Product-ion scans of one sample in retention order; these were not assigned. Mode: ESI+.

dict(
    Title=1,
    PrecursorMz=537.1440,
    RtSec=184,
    mz_values=[104.109,124.998,195.035,211.024,223.066,267.006,355.069,371.106,481.142,519.124],
    intensity_values=[27.9,3.8,9.6,5.0,5.1,33.6,100.0,13.2,22.5,7.8]
)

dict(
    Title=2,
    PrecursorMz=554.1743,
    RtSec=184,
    mz_values=[207.032,223.063,266.998,281.050,297.080,355.070,371.101,519.140,537.148,554.176],
    intensity_values=[8.4,26.4,17.7,23.7,6.1,72.3,100.0,4.5,7.7,17.7]
)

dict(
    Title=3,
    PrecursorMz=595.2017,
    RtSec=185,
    mz_values=[59.063,279.227,405.372,541.466,559.471,560.471,560.495,577.490,578.483,595.199],
    intensity_values=[50.5,9.2,8.2,9.8,17.8,68.1,25.2,17.7,53.7,100.0]
)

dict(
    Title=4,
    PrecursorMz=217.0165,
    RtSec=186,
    mz_values=[55.062,83.051,98.976,111.046,133.973,155.066,155.076,173.082,175.984,217.019],
    intensity_values=[5.7,8.5,5.2,15.7,10.3,9.0,9.4,28.0,8.7,100.0]
)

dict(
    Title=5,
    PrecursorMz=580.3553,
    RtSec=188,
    mz_values=[116.967,195.035,562.496,580.353],
    intensity_values=[10.7,100.0,4.8,36.5]
)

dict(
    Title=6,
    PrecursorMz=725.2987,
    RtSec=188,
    mz_values=[116.968,195.035,725.299],
    intensity_values=[9.0,100.0,32.0]
)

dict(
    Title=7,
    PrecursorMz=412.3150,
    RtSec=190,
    mz_values=[89.061,107.069,195.033,217.013,275.259,293.007,310.971,352.305,395.274,412.316],
    intensity_values=[5.7,10.1,5.7,5.8,100.0,7.4,5.1,5.3,37.7,41.8]
)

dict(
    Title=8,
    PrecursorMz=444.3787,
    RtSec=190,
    mz_values=[59.063,250.174,311.299,323.227,324.230,342.232,384.247,399.248,427.307,444.382],
    intensity_values=[42.9,4.3,9.7,7.0,26.3,4.1,13.5,7.5,7.9,100.0]
)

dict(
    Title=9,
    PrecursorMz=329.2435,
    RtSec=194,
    mz_values=[75.028,98.986,117.070,229.106,284.280,284.301,329.242],
    intensity_values=[2.1,2.4,2.6,3.6,4.1,4.1,100.0]
)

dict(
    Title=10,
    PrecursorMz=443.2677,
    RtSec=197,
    mz_values=[309.205,323.224,327.209,327.228,341.233,383.247,401.257,426.310,443.262],
    intensity_values=[14.8,100.0,3.5,3.2,27.8,31.3,6.8,3.3,38.2]
)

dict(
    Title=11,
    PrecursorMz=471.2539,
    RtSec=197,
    mz_values=[195.047,327.285,328.273,328.296,411.030,436.285,436.389,454.303,454.386,471.253],
    intensity_values=[1.9,1.7,0.8,10.3,2.8,10.0,2.9,1.0,4.9,100.0]
)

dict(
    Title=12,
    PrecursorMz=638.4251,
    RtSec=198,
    mz_values=[59.062,232.984,518.255,526.195,578.275,582.258,585.448,593.361,621.330,638.427],
    intensity_values=[25.7,2.0,10.2,2.9,5.1,2.5,2.0,3.8,10.0,100.0]
)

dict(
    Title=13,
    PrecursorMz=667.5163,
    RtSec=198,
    mz_values=[309.208,323.228,327.219,341.233,383.244,607.494,625.487,625.516,626.097,667.513],
    intensity_values=[19.5,63.1,6.5,17.8,7.1,54.6,8.7,4.2,12.8,100.0]
)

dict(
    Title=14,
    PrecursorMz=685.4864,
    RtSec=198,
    mz_values=[327.287,341.199,343.191,360.223,401.212,401.243,433.245,667.457,667.489,685.490],
    intensity_values=[18.3,7.8,5.2,5.3,13.5,8.4,21.7,5.8,5.8,100.0]
)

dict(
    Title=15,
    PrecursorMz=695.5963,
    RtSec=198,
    mz_values=[59.063,217.015,350.184,351.307,411.038,411.051,580.532,635.438,635.470,695.595],
    intensity_values=[4.9,7.2,4.9,100.0,6.8,10.0,6.3,8.0,7.9,18.4]
)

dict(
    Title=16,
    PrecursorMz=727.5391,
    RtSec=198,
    mz_values=[309.210,323.225,341.237,383.254,443.264,607.497,667.515,685.528,686.496,727.537],
    intensity_values=[13.0,21.4,5.9,14.7,25.5,23.6,100.0,3.0,9.4,4.8]
)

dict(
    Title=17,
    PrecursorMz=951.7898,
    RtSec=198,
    mz_values=[309.207,323.227,341.233,607.495,667.516,685.525,891.745,891.781,951.790],
    intensity_values=[5.1,6.2,3.8,18.3,100.0,3.6,5.6,3.9,17.5]
)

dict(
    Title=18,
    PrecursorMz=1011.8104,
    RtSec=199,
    mz_values=[309.204,667.517,727.537,951.779,951.822,1011.807],
    intensity_values=[4.6,100.0,15.9,12.7,3.7,66.9]
)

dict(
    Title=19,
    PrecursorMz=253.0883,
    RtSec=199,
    mz_values=[59.063,116.968,134.978,152.990,195.035,253.090],
    intensity_values=[35.0,60.4,8.0,4.7,100.0,12.2]
)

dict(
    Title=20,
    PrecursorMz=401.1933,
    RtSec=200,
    mz_values=[59.064,187.004,273.107,289.064,289.075,301.138,312.293,360.225,361.211,401.193],
    intensity_values=[2.3,2.2,4.0,8.1,6.7,4.2,11.8,7.4,3.9,100.0]
)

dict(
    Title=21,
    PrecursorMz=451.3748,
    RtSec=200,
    mz_values=[59.062,151.069,151.082,152.077,257.131,389.277,416.341,434.204,434.369,451.373],
    intensity_values=[15.4,2.0,3.0,4.0,3.9,4.8,4.9,15.9,6.7,100.0]
)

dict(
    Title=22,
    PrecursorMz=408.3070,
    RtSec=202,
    mz_values=[81.020,149.024,164.103,206.150,221.175,250.176,266.171,362.304,391.285,408.308],
    intensity_values=[19.3,89.8,17.5,30.7,100.0,94.7,32.4,34.4,51.8,73.9]
)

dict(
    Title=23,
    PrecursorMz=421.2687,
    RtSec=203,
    mz_values=[113.000,129.019,140.006,169.024,186.092,256.999,275.009,330.174,404.240,421.273],
    intensity_values=[33.2,24.2,16.8,87.1,50.9,45.6,38.3,58.1,100.0,91.2]
)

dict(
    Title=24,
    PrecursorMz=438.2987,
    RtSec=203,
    mz_values=[113.001,133.087,149.022,169.025,239.152,403.348,421.272,421.313,421.362,438.296],
    intensity_values=[14.0,7.8,3.1,75.3,25.2,8.8,100.0,3.4,8.9,37.4]
)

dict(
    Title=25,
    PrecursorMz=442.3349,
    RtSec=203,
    mz_values=[59.056,117.093,175.135,323.238,341.204,365.192,382.269,401.235,425.313,442.337],
    intensity_values=[8.4,12.4,10.8,13.7,14.1,20.1,12.8,17.5,59.5,100.0]
)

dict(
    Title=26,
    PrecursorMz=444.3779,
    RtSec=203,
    mz_values=[59.063,250.173,315.177,323.229,324.232,342.243,381.369,384.253,427.311,444.382],
    intensity_values=[72.4,4.4,4.1,7.2,13.0,8.2,4.8,8.4,13.0,100.0]
)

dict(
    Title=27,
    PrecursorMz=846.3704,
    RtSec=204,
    mz_values=[133.063,279.124,397.199,551.231,623.192,695.241,829.346,846.369],
    intensity_values=[4.4,9.6,3.5,16.2,5.7,3.0,100.0,63.7]
)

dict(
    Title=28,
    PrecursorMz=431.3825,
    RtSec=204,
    mz_values=[116.969,161.037,195.034,209.175,228.195,237.084,244.186,312.290,414.347,431.386],
    intensity_values=[17.8,8.1,52.1,5.9,18.5,81.2,13.2,5.2,16.5,100.0]
)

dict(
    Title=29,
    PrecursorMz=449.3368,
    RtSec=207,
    mz_values=[59.063,104.992,116.965,147.024,195.038,243.025,371.366,389.242,432.343,449.336],
    intensity_values=[80.9,5.5,4.6,3.9,18.5,10.0,6.2,4.2,11.1,100.0]
)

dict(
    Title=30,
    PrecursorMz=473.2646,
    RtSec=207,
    mz_values=[59.063,116.967,152.995,195.036,237.077,279.097,412.971,413.252,456.279,473.266],
    intensity_values=[19.4,1.9,1.3,21.1,4.6,21.9,2.1,2.1,1.1,100.0]
)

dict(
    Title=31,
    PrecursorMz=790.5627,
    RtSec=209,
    mz_values=[133.064,177.090,184.073,591.328,772.545,772.614,788.057,790.560],
    intensity_values=[0.6,4.3,13.0,0.7,14.6,0.9,0.6,100.0]
)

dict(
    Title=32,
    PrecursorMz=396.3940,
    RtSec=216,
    mz_values=[59.063,101.060,113.132,149.023,249.077,261.148,351.240,355.210,379.209,396.395],
    intensity_values=[100.0,16.0,5.7,62.8,6.4,8.3,4.1,5.4,35.1,38.4]
)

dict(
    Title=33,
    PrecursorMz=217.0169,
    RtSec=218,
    mz_values=[55.058,83.050,98.975,111.045,115.964,133.973,155.070,173.081,175.985,217.018],
    intensity_values=[3.6,5.1,5.3,9.2,4.6,3.8,22.3,21.0,12.3,100.0]
)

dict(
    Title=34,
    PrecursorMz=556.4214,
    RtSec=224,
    mz_values=[133.067,177.090,177.114,195.036,371.196,371.225,373.109,539.272,539.368,556.425],
    intensity_values=[5.6,36.8,2.0,2.5,3.3,11.1,1.8,2.8,2.7,100.0]
)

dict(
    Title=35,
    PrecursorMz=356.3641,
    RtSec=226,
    mz_values=[59.063,161.093,249.182,253.143,298.312,304.313,322.317,338.338,339.346,356.363],
    intensity_values=[90.4,3.8,4.4,7.5,6.7,6.8,15.0,3.1,100.0,42.8]
)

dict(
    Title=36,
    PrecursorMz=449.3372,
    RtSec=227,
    mz_values=[59.063,116.968,195.038,369.292,376.214,389.233,389.336,432.292,432.325,449.338],
    intensity_values=[62.2,4.3,11.3,4.4,4.9,4.5,4.5,4.7,3.8,100.0]
)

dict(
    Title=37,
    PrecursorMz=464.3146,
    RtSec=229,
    mz_values=[165.089,181.023,423.334,429.090,429.383,441.319,447.285,447.378,447.400,464.314],
    intensity_values=[7.9,7.6,15.7,5.6,4.4,3.6,100.0,3.6,7.5,34.8]
)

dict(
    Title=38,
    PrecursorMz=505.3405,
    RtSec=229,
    mz_values=[59.063,133.064,195.035,384.235,395.055,408.343,444.986,470.354,488.369,505.337],
    intensity_values=[16.4,7.6,3.7,3.2,4.3,5.4,21.8,5.8,3.6,100.0]
)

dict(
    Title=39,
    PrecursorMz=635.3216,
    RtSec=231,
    mz_values=[59.063,219.177,467.124,467.151,523.183,523.204,573.206,579.261,579.281,635.326],
    intensity_values=[2.9,6.1,4.1,5.2,3.8,14.9,3.6,20.0,3.5,100.0]
)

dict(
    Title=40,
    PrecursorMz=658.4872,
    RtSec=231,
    mz_values=[133.068,177.091,459.247,459.263,598.424,641.202,641.401,641.459,641.521,658.490],
    intensity_values=[3.0,30.5,1.9,3.4,6.6,1.1,3.3,4.4,1.1,100.0]
)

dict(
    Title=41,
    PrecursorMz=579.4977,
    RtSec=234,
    mz_values=[195.038,419.361,435.361,467.144,523.204,525.462,543.475,561.483,562.489,579.495],
    intensity_values=[5.2,6.2,5.6,9.9,16.2,9.3,10.5,75.0,9.6,100.0]
)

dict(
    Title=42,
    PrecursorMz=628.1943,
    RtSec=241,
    mz_values=[223.063,266.999,281.052,297.081,341.018,355.070,371.101,429.088,445.120,628.194],
    intensity_values=[21.4,16.7,16.8,7.7,17.4,90.4,100.0,15.1,26.0,51.2]
)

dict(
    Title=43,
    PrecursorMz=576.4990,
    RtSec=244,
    mz_values=[261.220,279.231,447.345,479.082,520.102,523.451,541.461,559.470,576.493],
    intensity_values=[3.0,66.6,3.6,6.7,4.5,5.7,13.0,100.0,78.1]
)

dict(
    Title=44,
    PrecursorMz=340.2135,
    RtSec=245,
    mz_values=[69.075,123.115,128.052,158.997,160.028,162.042,340.211],
    intensity_values=[2.4,2.3,28.3,0.9,3.3,5.9,100.0]
)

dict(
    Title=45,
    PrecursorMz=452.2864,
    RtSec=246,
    mz_values=[133.085,149.024,174.151,239.148,391.286,417.372,435.347,435.380,435.393,452.282],
    intensity_values=[13.9,16.8,20.1,39.5,17.8,100.0,13.4,17.9,16.1,58.5]
)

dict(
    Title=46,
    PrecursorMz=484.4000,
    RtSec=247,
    mz_values=[101.061,203.136,217.140,422.170,424.159,443.344,449.387,467.321,482.760,484.403],
    intensity_values=[29.8,4.9,10.1,4.7,4.7,7.2,4.9,100.0,5.0,94.7]
)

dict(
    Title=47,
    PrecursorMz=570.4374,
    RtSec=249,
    mz_values=[133.064,177.090,371.208,489.464,517.453,535.484,553.430,553.459,553.494,570.437],
    intensity_values=[5.4,64.8,15.7,5.2,2.6,2.5,2.8,2.3,3.3,100.0]
)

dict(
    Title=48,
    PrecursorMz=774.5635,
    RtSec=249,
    mz_values=[184.072,756.553,774.556],
    intensity_values=[20.1,100.0,27.4]
)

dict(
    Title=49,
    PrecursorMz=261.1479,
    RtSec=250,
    mz_values=[54.986,98.976,140.001,158.992,160.004,160.036,177.002,201.104,219.053,226.172],
    intensity_values=[19.7,100.0,17.4,24.1,14.9,44.7,15.7,12.5,8.7,8.9]
)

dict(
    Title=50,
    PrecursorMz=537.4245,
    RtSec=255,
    mz_values=[59.063,195.035,240.231,282.055,337.202,417.157,457.347,477.326,479.377,537.425],
    intensity_values=[20.1,11.8,0.7,1.5,1.7,0.8,0.8,5.2,0.6,100.0]
)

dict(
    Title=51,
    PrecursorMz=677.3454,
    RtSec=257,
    mz_values=[59.063,339.337,617.177,677.343],
    intensity_values=[8.1,1.8,31.0,100.0]
)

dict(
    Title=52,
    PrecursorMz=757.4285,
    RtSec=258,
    mz_values=[59.063,184.076,219.175,444.982,637.413,697.347,697.373,739.509,740.552,757.429],
    intensity_values=[3.1,3.0,1.4,22.2,3.2,4.4,2.5,1.5,1.7,100.0]
)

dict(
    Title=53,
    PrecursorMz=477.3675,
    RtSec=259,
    mz_values=[59.063,195.033,315.160,363.320,376.227,416.976,435.186,460.280,460.299,477.366],
    intensity_values=[42.5,10.7,8.5,4.5,4.6,5.8,11.9,6.6,10.2,100.0]
)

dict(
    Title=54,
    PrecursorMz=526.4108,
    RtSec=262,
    mz_values=[89.061,133.064,133.086,177.092,195.032,327.186,491.375,509.387,509.407,526.414],
    intensity_values=[2.8,6.9,3.9,65.8,2.3,29.0,2.9,2.5,3.5,100.0]
)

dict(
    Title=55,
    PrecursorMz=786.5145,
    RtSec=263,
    mz_values=[59.062,184.072,185.076,449.337,750.285,768.364,768.534,768.561,768.613,786.517],
    intensity_values=[6.2,16.5,1.2,2.1,1.6,2.0,1.4,5.3,1.2,100.0]
)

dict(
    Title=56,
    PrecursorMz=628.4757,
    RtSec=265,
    mz_values=[177.090,223.066,281.050,355.071,371.101,415.233,445.124,611.423,611.453,628.481],
    intensity_values=[33.5,3.3,2.7,10.3,10.2,4.9,2.5,12.8,4.2,100.0]
)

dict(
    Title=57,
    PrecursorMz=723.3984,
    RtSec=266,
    mz_values=[59.062,682.223,723.399],
    intensity_values=[8.9,1.2,100.0]
)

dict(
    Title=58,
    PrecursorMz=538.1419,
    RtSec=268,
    mz_values=[207.032,223.063,225.043,281.051,297.078,299.061,415.034,503.107,521.118,538.142],
    intensity_values=[37.4,100.0,15.0,78.7,10.4,29.1,5.8,7.2,37.0,23.6]
)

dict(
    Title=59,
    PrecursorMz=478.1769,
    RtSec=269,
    mz_values=[207.032,221.083,223.063,266.998,281.051,297.082,299.061,355.070,371.101,478.177],
    intensity_values=[19.3,23.1,27.4,26.0,75.5,32.7,9.1,82.1,100.0,24.8]
)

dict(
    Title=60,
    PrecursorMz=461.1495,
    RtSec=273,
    mz_values=[177.057,195.039,217.122,355.070,401.258,416.228,419.365,443.338,443.357,444.360],
    intensity_values=[17.2,30.1,31.8,56.8,25.9,35.2,100.0,36.3,30.3,27.3]
)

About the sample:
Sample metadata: method: positive mode; run type: pooled QC
Title: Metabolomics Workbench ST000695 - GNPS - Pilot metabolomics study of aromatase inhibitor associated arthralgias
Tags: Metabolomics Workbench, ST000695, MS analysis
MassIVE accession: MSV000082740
